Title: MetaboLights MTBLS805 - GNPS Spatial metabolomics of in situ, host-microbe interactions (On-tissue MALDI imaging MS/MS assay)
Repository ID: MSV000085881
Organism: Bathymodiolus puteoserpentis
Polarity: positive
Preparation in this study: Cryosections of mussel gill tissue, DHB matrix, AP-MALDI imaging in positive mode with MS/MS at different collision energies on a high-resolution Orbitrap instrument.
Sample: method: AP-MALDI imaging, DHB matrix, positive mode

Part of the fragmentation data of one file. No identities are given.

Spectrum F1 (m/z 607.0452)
strong (>30%): 335.013 471.029 607.045
medium (5-30%): 198.998
weak (<5%): 118.005 214.879 238.263 238.267 316.046 339.688 339.901 360.048 386.222 414.741 426.474 431.037 470.021 472.033 491.185 499.002 564.277 588.232

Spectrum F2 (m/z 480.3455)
strong (>30%): 104.108 480.343
medium (5-30%): 289.326 434.394
weak (<5%): 106.105 120.126 129.154 144.162 187.828 233.915 235.136 274.906 289.903 302.216 342.089 356.839 361.027 370.236 378.342 428.202 429.491 430.465

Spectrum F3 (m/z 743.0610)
strong (>30%): 198.998 335.013 471.029 607.044 743.061
medium (5-30%): 128.969 164.808 197.990 221.008 332.293 351.800 354.660 372.759 518.316 556.355 588.061 622.918 646.671 657.645 684.176 703.975 739.868

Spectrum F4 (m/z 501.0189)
strong (>30%): 214.972 350.987 365.003 501.018
medium (5-30%): 135.071 152.156 155.846 176.096 185.876 186.075 228.987 240.754 293.048 326.029 347.094 362.966 384.161 408.928 477.548 479.453 480.359 499.240

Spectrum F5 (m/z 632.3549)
strong (>30%): 184.073
medium (5-30%): 150.957 167.166 184.038 185.077 238.098 238.101 291.740 332.725 389.109 389.170 391.887 400.043 428.435 459.815 492.788 533.230 543.140 571.812 571.823 606.463 632.354

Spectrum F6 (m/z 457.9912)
strong (>30%): 311.257 457.991
medium (5-30%): 103.952 104.013 122.064 128.166 131.139 136.132 146.052 205.025 216.837 235.038 249.872 267.779 292.852 295.326 305.068 312.759 367.439 376.098

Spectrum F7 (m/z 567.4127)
strong (>30%): 431.036 509.262
medium (5-30%): 104.108 137.065 172.047 198.016 237.734 263.924 283.847 285.179 295.021 300.005 314.722 327.265 352.797 353.208 370.826 419.900 432.654 466.999 540.877 549.785

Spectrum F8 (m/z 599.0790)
strong (>30%): 463.063 599.079
medium (5-30%): 159.006 313.031 327.047 449.047
weak (<5%): 118.147 140.069 173.021 179.792 192.071 201.938 202.244 245.913 295.021 327.042 368.076 368.284 448.176 542.010 572.645 596.632

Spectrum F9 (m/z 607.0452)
strong (>30%): 335.013 471.029 607.045
medium (5-30%): 198.998
weak (<5%): 190.210 192.778 197.990 208.232 218.770 238.280 262.999 287.226 287.735 336.016 347.858 378.989 464.762 470.021 470.863 483.199 593.474 596.594

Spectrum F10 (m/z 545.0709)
strong (>30%): 104.108 146.982 273.039 485.262
medium (5-30%): 100.081 137.024 217.172 263.935 294.887 302.785 338.066 339.289 350.387 385.742 409.055 445.515 486.266 503.349 504.211 516.419 519.668 529.616

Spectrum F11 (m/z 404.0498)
strong (>30%): 159.006 268.034
medium (5-30%): 120.097 127.148 186.098 188.124 192.992 197.104 210.006 216.228 220.077 229.230 238.732 240.110 261.275 265.705 267.026 281.949 306.100 330.108 348.355 404.050

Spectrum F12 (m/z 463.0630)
strong (>30%): 159.005 173.021 463.062
medium (5-30%): 128.032 140.171 142.839 146.943 156.842 176.008 205.252 225.140 271.744 286.137 313.031 327.047 369.422 378.055 383.884 384.883 419.363 436.334 450.212

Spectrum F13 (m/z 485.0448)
strong (>30%): 349.029 485.045
medium (5-30%): 198.998 213.013 335.013
weak (<5%): 100.975 107.022 121.853 135.996 166.930 202.959 210.998 224.751 235.221 244.770 281.772 385.075 451.705 460.015 463.392

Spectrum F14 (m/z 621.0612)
strong (>30%): 621.060
medium (5-30%): 335.013 349.029 471.028 484.405 485.044 575.763 586.700
weak (<5%): 154.867 169.904 186.099 186.963 190.222 198.998 211.033 238.167 333.757 420.262 508.171 553.371 590.258 616.045

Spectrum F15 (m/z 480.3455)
strong (>30%): 104.108
medium (5-30%): 184.073 480.343
weak (<5%): 108.040 109.842 111.132 137.886 148.119 160.929 163.928 178.082 188.924 216.895 219.747 288.824 305.229 306.748 336.395 399.348 400.961 448.793 472.114

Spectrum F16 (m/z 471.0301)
strong (>30%): 198.998 335.013 471.029
medium (5-30%): 119.932 181.948 188.167 300.983
weak (<5%): 116.126 165.887 179.925 189.903 192.963 194.000 197.990 201.818 205.213 209.245 218.159 224.775 344.426 415.318 461.528

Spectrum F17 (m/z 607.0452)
strong (>30%): 335.013 471.029 607.045
medium (5-30%): 127.971 133.850 145.138 198.998 238.278 316.843 316.998 334.406 354.846 362.651 381.762 387.259 398.912 457.435 470.021 470.060 481.067 512.210 519.760

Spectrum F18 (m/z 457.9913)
strong (>30%): 100.111 129.026 146.982 149.923 187.899 309.036 311.258 321.975 339.929 348.729 373.409 373.969 419.263 435.387 454.157 457.991
medium (5-30%): 131.169 199.166 208.092 216.154 291.796 354.086

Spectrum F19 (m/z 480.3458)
strong (>30%): 104.108 480.344
medium (5-30%): 124.006 160.904 160.966 180.144 189.191 221.755 256.748 269.806 277.847 311.254 336.018 375.246 385.038 389.978 393.260 397.053 438.280 450.326 452.804 458.367

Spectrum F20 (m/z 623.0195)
strong (>30%): 214.972 350.987 487.002
medium (5-30%): 336.016 623.019
weak (<5%): 102.957 198.998 238.149 290.961 313.225 326.856 420.857 432.138 456.405 485.045 488.886 491.012 491.181 520.797 558.772 571.213 592.156

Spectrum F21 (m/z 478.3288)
strong (>30%): 478.328
weak (<5%): 110.060 150.978 163.016 174.993 179.205 206.055 213.174 228.055 256.820 265.906 268.734 276.126 326.347 331.274 351.913 369.091 392.829 409.913 419.255 427.160 435.678

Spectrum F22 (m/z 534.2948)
strong (>30%): 104.108 534.294
medium (5-30%): 475.221
weak (<5%): 167.048 186.786 194.154 202.919 245.757 257.836 291.115 292.811 331.852 342.931 343.125 350.062 354.917 366.672 404.245 411.177 435.484 472.452 521.360

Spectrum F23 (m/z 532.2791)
strong (>30%): 104.108 473.205
medium (5-30%): 219.972 415.953 441.667 476.471 532.279
weak (<5%): 101.997 128.126 142.113 146.903 152.964 157.888 192.971 195.764 203.249 310.932 328.979 339.118 355.784 356.995 491.194

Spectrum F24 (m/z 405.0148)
strong (>30%): 159.006 268.034 269.042
medium (5-30%): 108.903 129.167 132.019 134.132 159.967 165.950 192.023 194.109 269.037 274.807 309.190 318.798 353.113 405.015
weak (<5%): 128.969

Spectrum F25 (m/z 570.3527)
strong (>30%): 104.108 146.982 511.278 570.352
medium (5-30%): 133.136 250.955 281.187 304.254 413.136 434.039 460.345 491.202 491.561 492.267 502.736
weak (<5%): 140.128 143.111 149.150 153.056 157.172 162.897 198.946

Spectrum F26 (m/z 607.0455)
strong (>30%): 198.998 335.013 471.029 607.045
medium (5-30%): 172.950 220.972 238.277 291.751 334.005 336.016 364.337 387.823 420.829 426.193 449.360 458.665 472.032 483.278 512.659 541.960 545.787 577.142

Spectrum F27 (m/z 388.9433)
strong (>30%): 252.927
medium (5-30%): 105.098 106.098 134.003 137.923 142.036 144.042 151.995 152.042 177.093 192.084 198.247 220.201 220.203 237.875 239.010 242.285 244.906 266.801 303.215 322.079 340.228

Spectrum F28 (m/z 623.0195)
strong (>30%): 350.987 487.003 623.019
medium (5-30%): 213.964 214.972 351.991 488.006
weak (<5%): 238.160 349.979 491.184

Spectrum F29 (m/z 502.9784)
strong (>30%): 104.108 366.961 443.252 502.977
medium (5-30%): 147.141 177.936 221.759 230.946 282.137 287.061 301.166 316.198 333.322 348.825 352.356 356.328 376.741 410.413 444.256 477.034 491.166 495.718

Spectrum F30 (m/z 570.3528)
strong (>30%): 104.108 570.352
medium (5-30%): 109.881 110.981 146.982 245.888 265.293 377.842 407.162 447.745 511.278 511.965 565.605
weak (<5%): 109.077 119.853 151.834 182.020 186.791 187.009 313.378 349.945 375.901

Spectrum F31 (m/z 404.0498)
strong (>30%): 159.005 268.034
medium (5-30%): 116.871 125.117 132.019 162.909 179.945 207.916 215.031 226.750 261.328 267.026 285.199 291.686 305.672 322.208 328.197 350.921 404.049
weak (<5%): 158.076 172.026 249.235

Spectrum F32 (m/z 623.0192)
strong (>30%): 350.987 487.003 623.018
medium (5-30%): 137.118 214.971 221.239 238.161 238.164 250.837 312.253 347.149 349.979 385.769 417.977 470.147 500.820 519.692 537.310 559.123 591.250 594.882 602.476

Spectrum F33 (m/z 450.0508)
strong (>30%): 159.005 313.031
medium (5-30%): 160.009 177.016 295.021 450.050
weak (<5%): 279.791 280.092 314.034 351.126 393.340 434.416

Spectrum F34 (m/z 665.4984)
strong (>30%): 665.498
medium (5-30%): 148.014 161.202 208.960 237.892 237.897 238.069 250.938 258.137 327.908 437.294 465.415 474.295 513.255 540.473 546.016 552.328 558.484 619.102 632.843 640.418 645.260

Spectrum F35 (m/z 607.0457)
strong (>30%): 335.013 471.029 607.045
medium (5-30%): 198.998 472.033
weak (<5%): 135.946 142.830 197.990 238.268 334.006 336.016 353.407 419.062 421.739 447.860 470.021 527.814 534.892 549.254 567.856 572.894 576.259

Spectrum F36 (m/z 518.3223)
strong (>30%): 104.108 459.247 518.320
medium (5-30%): 146.982
weak (<5%): 105.111 132.062 154.869 191.839 192.117 193.085 278.812 283.229 301.699 313.273 323.657 385.073 426.650 429.806 431.990 473.489 480.760 514.115

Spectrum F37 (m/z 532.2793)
strong (>30%): 104.108 532.279
medium (5-30%): 473.206
weak (<5%): 104.847 120.917 162.956 171.158 225.819 250.913 251.759 252.103 261.291 282.141 295.317 305.354 305.760 338.090 368.449 458.211 494.027 511.860 519.923

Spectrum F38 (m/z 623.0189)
strong (>30%): 350.987 487.003
medium (5-30%): 213.964 214.971 623.018
weak (<5%): 140.170 229.850 238.174 245.058 286.682 291.721 336.017 351.990 447.743 466.730 500.780 518.317 520.771 548.988 558.676 571.455 594.557

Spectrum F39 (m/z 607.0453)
strong (>30%): 198.998 335.013 471.029
medium (5-30%): 148.868 238.280 281.973 362.931 381.749 472.032 492.907 607.044
weak (<5%): 121.021 141.873 190.024 225.859 259.839 288.052 326.133 331.746 390.929 427.720 496.123

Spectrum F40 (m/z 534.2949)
strong (>30%): 104.108 534.294
medium (5-30%): 475.221
weak (<5%): 103.098 111.081 111.899 133.155 169.996 182.881 183.229 264.861 286.758 293.190 329.828 361.434 394.239 400.798 411.001 450.677 474.972 491.245 509.974

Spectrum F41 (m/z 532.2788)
strong (>30%): 104.108 473.205 532.279
medium (5-30%): 103.142 129.842 162.956 168.075 211.883 219.972 220.980 228.910 228.913 331.926 379.750 388.426 452.492 470.021
weak (<5%): 163.966 335.936 342.892 360.146 515.221

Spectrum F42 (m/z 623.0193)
strong (>30%): 350.987 487.003 623.018
medium (5-30%): 118.150 214.971 220.967 238.162 242.864 257.147 270.920 303.811 347.819 411.301 421.191 423.476 470.113 508.940 532.721 534.332 541.286 602.193 610.563

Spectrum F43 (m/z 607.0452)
strong (>30%): 198.998 335.013 471.028
medium (5-30%): 193.826 197.990 217.966 238.273 402.834 451.666 487.673 517.621 527.001 558.050 568.211 607.043
weak (<5%): 118.014 129.104 245.224 440.330 560.044 587.288 591.083

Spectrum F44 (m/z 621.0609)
strong (>30%): 198.998 335.013 349.029 485.045 621.060
medium (5-30%): 193.766 212.956 238.182 471.029 501.197
weak (<5%): 108.926 122.984 132.881 155.127 184.064 207.924 213.964 257.136 269.330 461.557 491.179 610.958

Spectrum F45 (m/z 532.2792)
strong (>30%): 104.108 473.205 532.279
medium (5-30%): 131.042 135.029 162.956 177.073 188.918 218.263 219.972 220.148 220.195 291.048 354.698 356.995 387.933 398.472 402.706 470.219 477.107 490.205 526.958

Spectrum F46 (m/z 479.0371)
strong (>30%): 163.016 419.255
medium (5-30%): 108.069 125.000 153.144 159.006 178.005 206.055 219.021 226.952 231.071 237.873 237.909 247.804 271.808 282.751 284.321 339.766 363.891 379.006 402.166 438.351

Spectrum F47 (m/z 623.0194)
strong (>30%): 350.987 487.002 623.019
medium (5-30%): 214.972 238.174 486.048
weak (<5%): 135.136 136.840 239.799 278.034 335.195 358.978 380.842 405.041 413.384 423.916 485.994 488.006 497.098 539.192 578.270 607.908

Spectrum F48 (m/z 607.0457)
strong (>30%): 471.028 607.044
medium (5-30%): 127.048 206.872 223.875 226.778 238.272 243.089 315.710 323.206 353.270 389.455 403.495 412.240 427.087 457.294 466.930 469.662 487.759 502.557 523.674 536.155

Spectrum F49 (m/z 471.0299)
strong (>30%): 335.013 471.029
medium (5-30%): 198.998
weak (<5%): 336.017

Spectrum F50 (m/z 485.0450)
strong (>30%): 335.013 349.029 485.044
medium (5-30%): 198.998 213.013
weak (<5%): 110.078 112.041 157.184 185.814 197.195 251.087 272.094 278.919 315.700 317.365 327.075 346.368 348.971 359.254 369.232 428.850 482.801

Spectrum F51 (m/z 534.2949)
strong (>30%): 104.108 534.295
medium (5-30%): 475.221 476.225
weak (<5%): 104.063 105.111 233.816 240.068 268.812 334.825 378.663 422.093 461.934 468.375 474.210 513.279

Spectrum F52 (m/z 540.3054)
strong (>30%): 404.050 481.232 540.305
medium (5-30%): 104.108 146.982 250.292 258.307 268.034 297.154 405.418 417.074 429.967 454.894 457.670 501.333 528.009
weak (<5%): 117.116 138.093 375.217 439.184 450.371 468.474

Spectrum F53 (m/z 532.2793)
strong (>30%): 104.108 473.205 532.279
medium (5-30%): 121.061 135.865 162.956 175.107 193.980 218.919 226.198 233.105 320.336 322.062 332.949 333.335 355.988 395.887 450.021 471.086 471.392 506.447 525.873

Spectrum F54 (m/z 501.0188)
strong (>30%): 214.972 350.987 365.003 501.018
medium (5-30%): 106.127 120.935 148.995 180.158 213.122 220.806 229.945 255.276 268.768 274.164 318.748 324.809 344.235 365.935 396.705 406.407 406.780 491.194

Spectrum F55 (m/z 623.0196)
strong (>30%): 350.987 487.003 623.019
medium (5-30%): 214.972 349.029 351.991
weak (<5%): 141.060 159.857 163.818 184.788 238.152 248.088 316.264 325.861 332.115 335.794 378.785 380.156 393.852 406.128 570.692 592.521

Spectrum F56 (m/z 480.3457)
strong (>30%): 104.108 480.344
medium (5-30%): 184.073
weak (<5%): 120.836 146.070 212.874 221.793 246.278 273.240 293.043 305.130 334.110 338.370 340.964 343.958 371.745 390.046 402.946 431.197 437.698 441.754 475.471

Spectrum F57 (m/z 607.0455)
strong (>30%): 198.998 335.013 471.029
medium (5-30%): 159.002 167.920 174.122 216.841 235.796 238.278 244.887 286.806 291.028 291.756 302.234 316.103 329.746 332.021 334.005 376.818 433.811 472.033 607.044

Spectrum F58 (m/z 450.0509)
strong (>30%): 159.006 313.031
medium (5-30%): 160.009 177.016 295.021 450.050
weak (<5%): 116.942 121.144 138.181 157.031 172.093 198.029 224.073 224.177 235.273 249.921 280.842 297.948 314.035 357.681 400.227 426.225

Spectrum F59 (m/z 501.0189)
strong (>30%): 350.987 365.002 501.018
medium (5-30%): 214.971 225.017 336.307 388.400 456.338
weak (<5%): 149.942 180.980 230.936 252.733 261.235 267.322 281.233 287.935 317.885 324.054 336.205 417.086 440.673 487.904

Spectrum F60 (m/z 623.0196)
strong (>30%): 350.987 487.003 623.019
medium (5-30%): 140.069 175.179 184.074 211.970 214.972 238.160 290.723 301.916 347.985 392.023 431.994 483.002 485.977 501.106 546.115 571.964 580.681 610.639 614.182
